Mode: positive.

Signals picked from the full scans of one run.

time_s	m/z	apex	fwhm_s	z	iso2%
411	258.878	1.1e1	6	-	-
411	143.037	8.0e0	4	-	-
412	184.985	1.3e1	6	-	-
412	114.977	1.2e1	5	-	-
414	139.986	1.5e1	5	-	-
415	158.005	4.4e1	36	-	-
415	100.016	7.1e0	8	-	-
415	112.524	6.1e0	4	-	-
415	241.881	1.4e1	5	-	-
415	117.940	8.1e0	5	-	-
417	130.015	1.9e1	15	-	-
418	126.966	7.1e0	5	-	-
419	159.966	1.3e1	7	-	-
420	116.981	6.1e0	7	-	-
421	111.520	1.2e1	4	-	-
422	154.985	1.9e1	6	-	-
422	139.991	1.5e1	13	-	-
422	142.964	6.9e0	7	-	-
422	498.126	6.1e0	4	-	-
422	143.040	1.1e1	7	-	-
423	114.980	1.1e1	3	-	-
423	143.959	9.5e0	7	-	-
423	156.973	2.3e1	5	-	-
423	165.981	8.1e0	4	-	-
425	333.081	7.3e0	3	-	-
425	140.998	9.1e0	5	-	-
426	182.979	1.3e1	4	-	-
427	528.136	2.9e1	5	-	-
427	159.968	1.3e1	5	-	-
427	143.037	1.0e1	4	-	-
427	169.975	1.5e1	3	-	-
428	115.970	1.5e1	7	-	-
428	171.999	1.0e1	4	-	-
429	311.207	1.0e1	7	-	-
429	365.121	2.9e1	4	-	-
430	128.957	4.4e1	3	-	-
430	213.142	9.3e0	4	-	-
430	169.979	1.5e1	5	-	-
430	384.143	1.2e1	5	-	-
430	111.526	1.0e1	4	-	-
430	175.061	7.1e0	3	-	-
431	383.132	4.9e1	5	-	-
431	266.054	4.5e1	6	-	-
431	149.134	2.9e1	6	-	-
431	171.104	7.2e0	4	-	-
431	713.310	1.8e1	3	-	-
431	159.116	1.8e1	6	-	-
431	135.118	1.0e1	3	-	-
433	111.988	2.1e1	15	-	-
433	100.017	8.1e0	3	-	-
433	124.956	8.1e0	5	-	-
433	128.955	5.1e1	7	-	-
434	141.966	4.2e1	5	-	-
434	100.518	1.6e1	3	-	-
435	158.006	3.5e1	7	-	-
436	110.023	2.7e1	12	-	-
436	140.999	6.3e0	5	-	-
436	112.963	2.1e1	6	-	-
437	184.956	7.2e0	6	-	-
437	169.981	1.5e1	4	-	-
438	111.992	2.3e1	5	-	-
438	171.994	1.9e1	6	-	-
438	145.932	1.3e1	8	-	-
439	527.122	5.3e1	4	-	-
439	141.963	4.5e1	30	-	-
439	159.963	1.5e1	5	-	-
440	182.974	1.3e1	5	-	-
440	111.523	1.1e1	9	-	-
440	158.003	3.6e1	2	-	-
441	165.989	7.6e0	4	-	-
441	112.520	6.1e0	4	-	-
443	184.982	1.3e1	3	-	-
443	143.044	7.1e0	3	-	-
443	117.939	7.1e0	5	-	-
444	186.954	4.7e1	16	-	-
444	171.991	1.3e1	3	-	-
444	145.932	1.2e1	5	-	-
445	126.958	6.9e0	7	-	-
446	110.021	2.3e1	8	-	-
446	112.966	1.8e1	4	-	-
446	102.019	2.3e1	10	-	-
447	115.968	2.2e1	6	-	-
448	169.981	1.9e1	7	-	-
448	114.978	1.2e1	4	-	-
449	184.980	9.1e0	4	-	-
449	113.017	7.8e0	11	-	-
450	130.010	2.1e1	6	-	-
451	100.514	1.6e1	25	-	-
451	169.977	2.1e1	3	-	-
451	102.021	1.8e1	3	-	-
452	165.126	4.1e1	4	-	-
452	128.956	5.2e1	15	-	-
452	283.056	1.3e1	5	-	-
452	114.970	8.4e0	5	-	-
453	241.883	1.3e1	4	-	-
453	147.120	2.3e1	7	-	-
453	112.963	1.7e1	11	-	-
454	158.002	3.2e1	3	-	-
454	613.251	1.1e1	4	-	-
454	362.276	1.4e1	3	-	-
455	308.080	6.7e0	4	-	-
455	158.007	3.1e1	5	-	-
455	114.973	1.0e1	6	-	-
456	130.009	1.9e1	3	-	-
456	177.130	1.8e1	4	-	-
456	715.363	5.1e1	4	-	-
456	366.136	5.0e1	4	-	-
456	376.283	2.9e1	2	-	-
456	685.397	1.9e1	6	-	-
456	159.961	1.2e1	6	-	-
456	171.997	1.2e1	5	-	-
457	149.135	4.7e1	4	-	-
457	159.120	2.3e1	4	-	-
457	102.019	1.7e1	8	-	-
457	169.982	1.3e1	3	-	-
457	154.991	1.3e1	3	-	-
457	266.056	5.0e1	5	-	-
457	177.126	2.4e1	2	-	-
457	115.971	1.5e1	4	-	-
457	143.954	8.1e0	5	-	-
457	195.584	6.1e0	6	-	-
458	387.149	3.2e1	2	-	-
459	236.071	7.1e0	3	-	-
460	158.003	3.4e1	4	-	-
460	112.522	6.1e0	10	-	-
461	169.979	1.2e1	4	-	-
461	145.930	1.2e1	8	-	-
461	496.201	8.1e0	4	-	-
461	171.149	7.1e0	4	-	-
462	271.080	4.9e1	3	-	-
462	483.216	4.1e1	4	-	-
462	123.081	6.1e0	5	-	-
463	119.090	2.8e1	7	-	-
463	270.074	1.9e1	5	-	-
463	133.108	1.5e1	6	-	-
463	487.217	1.2e1	2	-	-
463	267.105	2.9e1	4	-	-
463	121.109	1.6e1	4	-	-
463	308.149	9.1e0	3	-	-
463	117.966	8.7e0	5	-	-
465	186.956	3.6e1	3	-	-
466	100.514	1.9e1	22	-	-
466	112.958	1.2e1	4	-	-
466	149.957	9.1e0	3	-	-
467	142.957	8.1e0	5	-	-
467	116.984	6.1e0	2	-	-
467	112.021	4.1e1	39	-	-
468	128.956	5.6e1	15	-	-
468	112.963	1.5e1	4	-	-
468	143.038	9.1e0	7	-	-
469	114.978	1.1e1	4	-	-
469	143.043	9.0e0	9	-	-
469	102.096	7.1e0	3	-	-
470	141.963	4.4e1	4	-	-
470	102.013	1.7e1	5	-	-
470	182.974	1.3e1	6	-	-
470	179.145	8.1e0	4	-	-
472	186.957	4.3e1	14	-	-
472	139.988	1.5e1	4	-	-
472	154.993	1.6e1	5	-	-
472	113.018	6.7e0	4	-	-
472	552.297	6.1e0	5	-	-
473	171.995	1.6e1	3	-	-
473	142.989	6.1e0	3	-	-
474	156.963	1.0e1	4	-	-
474	114.974	1.3e1	3	-	-
474	142.964	6.1e0	7	-	-
475	128.957	5.1e1	5	-	-
475	158.004	4.2e1	12	-	-
475	115.970	1.9e1	4	-	-
475	111.527	1.1e1	13	-	-
476	111.991	2.2e1	17	-	-
476	110.526	6.1e0	7	-	-
476	141.964	4.2e1	7	-	-
477	141.959	4.5e1	4	-	-
477	169.977	1.4e1	4	-	-
477	137.968	7.8e0	5	-	-
477	100.014	7.3e0	8	-	-
478	236.939	8.1e0	4	-	-
480	241.885	1.5e1	5	-	-
480	165.980	6.1e0	5	-	-
482	113.021	6.1e0	5	-	-
483	130.012	2.4e1	17	-	-
483	131.971	7.1e0	5	-	-
484	186.955	4.3e1	6	-	-
484	115.970	1.9e1	4	-	-
485	182.970	1.4e1	3	-	-
485	258.889	1.2e1	5	-	-
485	171.997	1.7e1	6	-	-
485	241.878	1.3e1	4	-	-
486	111.986	2.0e1	4	-	-
486	154.993	2.0e1	4	-	-
486	156.966	8.5e0	3	-	-
486	158.005	3.6e1	14	-	-
486	116.976	8.1e0	4	-	-
487	143.041	1.1e1	3	-	-
488	102.021	1.9e1	7	-	-
488	143.963	1.3e1	7	-	-
489	258.884	1.5e1	3	-	-
490	110.022	2.7e1	51	-	-
